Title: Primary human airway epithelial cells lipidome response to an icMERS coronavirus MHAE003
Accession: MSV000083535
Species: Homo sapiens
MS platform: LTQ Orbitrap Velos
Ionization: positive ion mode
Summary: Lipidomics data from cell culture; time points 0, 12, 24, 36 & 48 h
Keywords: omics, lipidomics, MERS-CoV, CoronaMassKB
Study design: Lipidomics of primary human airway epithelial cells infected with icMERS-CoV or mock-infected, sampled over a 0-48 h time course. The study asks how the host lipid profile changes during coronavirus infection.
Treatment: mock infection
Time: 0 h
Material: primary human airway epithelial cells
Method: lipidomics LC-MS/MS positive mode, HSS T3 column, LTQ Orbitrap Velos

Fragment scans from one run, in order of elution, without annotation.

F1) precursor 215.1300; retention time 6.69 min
  97.1065[42%]
  99.1238[6%]
  101.1393[4%]
  110.9886[4%]
  112.1210[3%]
  113.1143[11%]
  121.1434[6%]
  123.1157[18%]
  127.1330[6%]
  141.0966[4%]
  145.1473[3%]
  155.1622[22%]
  157.1652[8%]
  159.1285[100%]
  159.9973[4%]
  171.2213[2%]
  179.2027[11%]
  187.0571[23%]
  197.2231[83%]

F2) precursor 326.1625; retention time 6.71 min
  123.1274[4%]
  138.1768[6%]
  151.1957[3%]
  156.1628[2%]
  157.9165[2%]
  159.1861[2%]
  162.2069[3%]
  167.1006[4%]
  183.2321[6%]
  193.9207[3%]
  195.2008[3%]
  207.2448[5%]
  209.1865[3%]
  224.2738[3%]
  226.2433[2%]
  228.2416[3%]
  231.1889[3%]
  234.2837[3%]
  235.2827[2%]
  243.1627[78%]
  244.0076[6%]
  250.8651[3%]
  252.2403[20%]
  253.2215[10%]
  270.2837[4%]
  280.2726[7%]
  281.3206[31%]
  290.3233[13%]
  291.2926[6%]
  294.2823[8%]
  298.3481[20%]
  308.2553[100%]
  309.2991[27%]
  311.3777[10%]

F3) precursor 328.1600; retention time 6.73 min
  255.2747[3%]
  268.2901[2%]
  272.2988[3%]
  283.2912[100%]
  284.0076[9%]
  293.3050[4%]
  311.3654[14%]

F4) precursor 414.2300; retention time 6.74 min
  209.2349[2%]
  211.2429[4%]
  229.1927[5%]
  255.1376[4%]
  295.2924[4%]
  311.3650[3%]
  312.3282[12%]
  326.3318[4%]
  327.2616[2%]
  339.3908[5%]
  351.4221[16%]
  353.4214[6%]
  355.4396[5%]
  368.3590[17%]
  369.3532[21%]
  378.4372[6%]
  379.3537[6%]
  381.4545[3%]
  395.3940[13%]
  396.4690[27%]
  397.3847[100%]
  398.0204[9%]

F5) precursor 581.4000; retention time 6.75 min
  121.1060[4%]
  123.0873[13%]
  137.1366[5%]
  139.0531[5%]
  143.1491[5%]
  156.1596[8%]
  157.1386[5%]
  174.2191[10%]
  181.1434[11%]
  215.1723[14%]
  223.2514[6%]
  273.3070[5%]
  295.2048[8%]
  354.3109[6%]
  408.3894[35%]
  409.4173[5%]
  411.3327[5%]
  435.4193[5%]
  451.3884[9%]
  453.5301[4%]
  468.5632[6%]
  469.4737[11%]
  471.5605[5%]
  479.5150[5%]
  487.4527[26%]
  505.3879[100%]
  507.4261[6%]
  517.4763[6%]
  521.5452[13%]
  522.8876[13%]
  523.4924[40%]
  549.5452[12%]
  562.5732[13%]
  563.5344[93%]
  564.5292[18%]
  572.9539[40%]

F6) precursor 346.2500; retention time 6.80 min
  123.1139[6%]
  138.8717[3%]
  141.1571[5%]
  157.0197[3%]
  169.1801[4%]
  261.2310[3%]
  263.2899[12%]
  267.2393[3%]
  283.3052[23%]
  288.3281[5%]
  301.2989[22%]
  302.3665[3%]
  310.2445[9%]
  311.3735[12%]
  314.3770[8%]
  327.3722[6%]
  328.3768[69%]
  329.2975[100%]
  330.1961[9%]

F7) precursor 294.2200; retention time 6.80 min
  115.0754[20%]
  119.0857[16%]
  123.0805[37%]
  124.0841[21%]
  137.0829[13%]
  150.0624[18%]
  164.1066[28%]
  178.1183[13%]
  193.0953[16%]
  209.1289[44%]
  210.1314[100%]
  256.2334[14%]
  258.1932[13%]
  273.0321[11%]
  276.1964[71%]
  292.0790[10%]

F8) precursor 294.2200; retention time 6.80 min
  133.0341[3%]
  148.1700[3%]
  168.1964[2%]
  177.2264[3%]
  180.1456[5%]
  192.2094[4%]
  206.2434[3%]
  209.2537[12%]
  210.2633[20%]
  211.2061[3%]
  220.2780[3%]
  232.2099[2%]
  249.2387[4%]
  258.2986[20%]
  259.0529[2%]
  276.3041[100%]

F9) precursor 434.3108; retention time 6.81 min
  121.1457[3%]
  157.1246[3%]
  331.3447[2%]
  332.2964[8%]
  333.2663[100%]
  333.9819[8%]
  360.4032[2%]
  371.2709[8%]
  376.2770[6%]
  387.4384[3%]
  388.6562[6%]
  389.3721[40%]
  399.4629[4%]
  402.4002[4%]
  416.3591[21%]
  417.3476[14%]

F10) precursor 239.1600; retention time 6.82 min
  99.1070[3%]
  113.0911[3%]
  123.1000[6%]
  124.1621[3%]
  126.1536[9%]
  133.1467[3%]
  139.1524[4%]
  141.1723[2%]
  155.0974[2%]
  163.1635[9%]
  165.2157[5%]
  167.1707[4%]
  179.1859[7%]
  181.1376[12%]
  183.2058[4%]
  193.1888[6%]
  195.2114[2%]
  197.2122[3%]
  207.1289[3%]
  220.2588[26%]
  221.2307[100%]
  222.1949[9%]

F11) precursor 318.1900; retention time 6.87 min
  91.0543[28%]
  107.0489[25%]
  113.0592[45%]
  149.0598[27%]
  226.2158[61%]
  234.1231[76%]
  235.1073[39%]
  262.1177[71%]
  275.1749[100%]
  300.1581[27%]

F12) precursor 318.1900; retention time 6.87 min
  97.0464[4%]
  113.0927[8%]
  115.0022[3%]
  123.1439[3%]
  124.9123[3%]
  127.0368[7%]
  130.8289[2%]
  150.8911[6%]
  153.1556[5%]
  154.1501[2%]
  157.1225[4%]
  164.1335[3%]
  169.2076[15%]
  170.1722[3%]
  171.1586[100%]
  172.0105[3%]
  204.2356[2%]
  223.1598[2%]
  226.0939[2%]
  234.1135[15%]
  235.1580[7%]
  237.2351[42%]
  244.2682[5%]
  245.2570[2%]
  255.2386[15%]
  258.2962[8%]
  259.2899[3%]
  260.2650[4%]
  262.2780[8%]
  283.2637[3%]
  286.2942[10%]
  290.3144[6%]
  300.2975[57%]
  301.2512[24%]

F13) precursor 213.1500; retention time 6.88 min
  97.1094[4%]
  137.1487[4%]
  139.1538[8%]
  155.1586[9%]
  157.1743[12%]
  167.0928[47%]
  167.9688[2%]
  169.1786[3%]
  181.1651[4%]
  183.2011[9%]
  185.1154[100%]
  195.2425[99%]
  196.2139[7%]

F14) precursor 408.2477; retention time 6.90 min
  292.3058[100%]
  293.0258[8%]
  332.3509[26%]
  360.3754[12%]
  361.3669[6%]
  362.3397[3%]
  363.3091[3%]
  390.3848[4%]

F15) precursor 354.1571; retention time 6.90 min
  137.1235[4%]
  138.1562[4%]
  152.9905[3%]
  167.2126[2%]
  175.1186[4%]
  180.2214[3%]
  183.2179[2%]
  191.0555[2%]
  199.2213[3%]
  204.2616[2%]
  222.2802[18%]
  223.2681[2%]
  226.2466[5%]
  240.2740[5%]
  241.2801[4%]
  253.1989[2%]
  254.2464[3%]
  267.3249[3%]
  270.2402[9%]
  271.2589[11%]
  278.3053[4%]
  279.2915[3%]
  280.3119[11%]
  291.2280[10%]
  294.3257[5%]
  296.2748[17%]
  307.3719[3%]
  309.3569[21%]
  319.3391[3%]
  322.3355[7%]
  335.3714[20%]
  336.3559[100%]
  337.3370[31%]

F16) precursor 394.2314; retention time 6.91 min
  140.1433[3%]
  165.0871[3%]
  195.0990[3%]
  207.1128[4%]
  234.1232[10%]
  235.1072[7%]
  241.1400[5%]
  275.1749[25%]
  277.1763[6%]
  278.1782[2%]
  290.1850[3%]
  291.1934[68%]
  292.1648[8%]
  308.1962[37%]
  310.0265[2%]
  310.1751[17%]
  318.1805[100%]
  323.2175[16%]
  324.2220[5%]
  331.2376[7%]
  337.0223[3%]
  338.0266[6%]
  348.2275[26%]
  349.2306[71%]
  360.2270[5%]
  376.1785[11%]
  376.2184[9%]
  394.2305[16%]

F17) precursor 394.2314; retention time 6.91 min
  292.3349[3%]
  308.3508[7%]
  318.3456[100%]
  323.3767[3%]
  331.4118[2%]
  348.3902[16%]
  349.3826[17%]
  376.3768[12%]

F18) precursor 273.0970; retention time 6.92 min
  149.0756[4%]
  151.0910[4%]
  156.2042[2%]
  187.2384[4%]
  199.1723[7%]
  203.1666[10%]
  213.1820[100%]
  213.9836[9%]
  215.1777[12%]
  217.2481[6%]
  227.2277[12%]
  231.2663[10%]
  245.2778[10%]
  255.2930[53%]

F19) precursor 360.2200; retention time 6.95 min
  183.2307[2%]
  259.2887[4%]
  277.2853[33%]
  314.3886[3%]
  318.3950[2%]
  342.3632[100%]
  343.2785[29%]

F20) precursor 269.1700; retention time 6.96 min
  111.0415[3%]
  113.1018[2%]
  123.1151[10%]
  125.1456[4%]
  140.1782[6%]
  153.1430[3%]
  165.1452[3%]
  167.2051[3%]
  177.2077[2%]
  195.2266[17%]
  209.2485[8%]
  213.1915[10%]
  223.2325[13%]
  227.2424[3%]
  233.2482[24%]
  237.2804[4%]
  251.2568[100%]
  251.9460[14%]

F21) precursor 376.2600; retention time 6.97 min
  100.1370[8%]
  113.0963[2%]
  135.1148[4%]
  173.1810[9%]
  183.1808[3%]
  189.7824[3%]
  191.2140[17%]
  205.1606[5%]
  209.1733[100%]
  209.9449[5%]
  277.2735[30%]
  293.3161[6%]
  295.3326[6%]
  302.3724[4%]
  313.2570[16%]
  330.7530[4%]
  331.3951[9%]
  340.3441[5%]
  341.3011[11%]
  344.4257[2%]
  357.3513[4%]
  358.3757[40%]
  359.2854[19%]
  361.4059[9%]

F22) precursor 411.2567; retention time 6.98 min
  279.2910[3%]
  292.3415[7%]
  293.3198[15%]
  294.3401[20%]
  295.2987[6%]
  334.3803[8%]
  337.4085[2%]
  351.4125[4%]
  353.4004[4%]
  362.3816[3%]
  363.4426[2%]
  365.3631[3%]
  366.3274[3%]
  379.4255[2%]
  392.4237[7%]
  393.4512[15%]
  394.3876[100%]

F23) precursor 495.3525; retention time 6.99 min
  123.1183[2%]
  170.2165[3%]
  235.2318[2%]
  249.3031[3%]
  327.3965[2%]
  372.4048[18%]
  383.4391[2%]
  390.4607[3%]
  394.3894[4%]
  395.4406[3%]
  408.3841[100%]
  409.2759[5%]
  409.8929[3%]
  419.4323[2%]
  421.4688[3%]
  431.4363[2%]
  435.4232[6%]
  436.4320[4%]
  437.4592[14%]
  439.3903[8%]
  448.4728[12%]
  449.5090[3%]
  450.5085[6%]
  459.6619[3%]
  463.4370[9%]
  476.5777[5%]
  477.5390[30%]
  478.4224[5%]

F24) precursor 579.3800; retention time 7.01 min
  123.1300[17%]
  137.1654[7%]
  157.1741[8%]
  171.1543[30%]
  179.1523[6%]
  181.1346[12%]
  195.1719[8%]
  197.1596[6%]
  215.1308[34%]
  239.2721[16%]
  253.2319[9%]
  255.2389[19%]
  273.3080[21%]
  295.3192[5%]
  313.2361[9%]
  353.3816[6%]
  388.4464[7%]
  408.3939[51%]
  439.5160[5%]
  445.5124[13%]
  485.4787[22%]
  502.8748[29%]
  503.4908[100%]
  504.5212[6%]
  505.5527[9%]
  515.4977[7%]
  516.4946[7%]
  519.4517[13%]
  520.8681[22%]
  521.5099[80%]
  534.4705[11%]
  543.6958[5%]
  547.4857[46%]
  560.5593[13%]
  561.5092[38%]
  562.3849[8%]

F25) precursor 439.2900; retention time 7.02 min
  140.1431[3%]
  165.0880[4%]
  234.1231[2%]
  275.1743[4%]
  291.1936[15%]
  292.1654[4%]
  308.1963[9%]
  310.1755[3%]
  318.1807[100%]
  376.2217[3%]
  394.0853[8%]
  394.2327[62%]
  408.2488[3%]

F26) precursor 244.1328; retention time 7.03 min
  81.0289[3%]
  99.9548[4%]
  107.1111[2%]
  130.1099[4%]
  140.8808[4%]
  142.0359[4%]
  200.8293[6%]
  208.2286[12%]
  212.2372[100%]
  213.0841[10%]
  214.0789[4%]

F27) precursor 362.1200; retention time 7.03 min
  247.1658[2%]
  260.1512[1%]
  278.0633[5%]
  279.0469[5%]
  288.0468[1%]
  291.1928[2%]
  292.1967[1%]
  304.2990[1%]
  320.1966[2%]
  344.1089[1%]
  344.2242[1%]
  362.1207[100%]

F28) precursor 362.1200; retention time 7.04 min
  99.0876[8%]
  113.1052[15%]
  123.0560[12%]
  125.1379[3%]
  139.1691[3%]
  141.0369[13%]
  155.1766[3%]
  157.2004[8%]
  163.2065[6%]
  167.1759[6%]
  169.1871[38%]
  171.1501[4%]
  181.2168[6%]
  197.1212[4%]
  215.2020[4%]
  232.2623[7%]
  247.2901[10%]
  260.2284[39%]
  261.2305[22%]
  262.1685[4%]
  265.3110[3%]
  278.2278[17%]
  279.1674[46%]
  288.3119[7%]
  291.3000[15%]
  292.2367[13%]
  299.2917[15%]
  317.3271[8%]
  318.2991[4%]
  319.3738[3%]
  327.3684[9%]
  330.2541[11%]
  343.3092[35%]
  344.3091[100%]
  345.2546[57%]
  345.8946[4%]

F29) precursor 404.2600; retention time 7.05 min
  113.1135[20%]
  139.1192[5%]
  139.9646[5%]
  187.2225[5%]
  209.2306[4%]
  225.2337[7%]
  303.3700[14%]
  304.3345[7%]
  320.3987[8%]
  323.3409[5%]
  327.3903[4%]
  331.3611[5%]
  332.2441[4%]
  336.3466[11%]
  341.3836[37%]
  346.3632[4%]
  358.4418[11%]
  359.3430[50%]
  360.4331[18%]
  372.4312[9%]
  385.4214[24%]
  386.4557[100%]
  387.3909[88%]

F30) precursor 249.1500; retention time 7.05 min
  99.0716[3%]
  113.1458[3%]
  121.1135[3%]
  123.1617[2%]
  127.0972[9%]
  135.1334[5%]
  149.1350[10%]
  161.1815[2%]
  173.2018[2%]
  175.1933[10%]
  179.1439[13%]
  187.1679[3%]
  189.1987[7%]
  191.1738[7%]
  193.1696[2%]
  203.1817[56%]
  203.8521[7%]
  205.2379[2%]
  207.2513[5%]
  213.2151[4%]
  217.1763[3%]
  231.2440[100%]
  232.2832[3%]
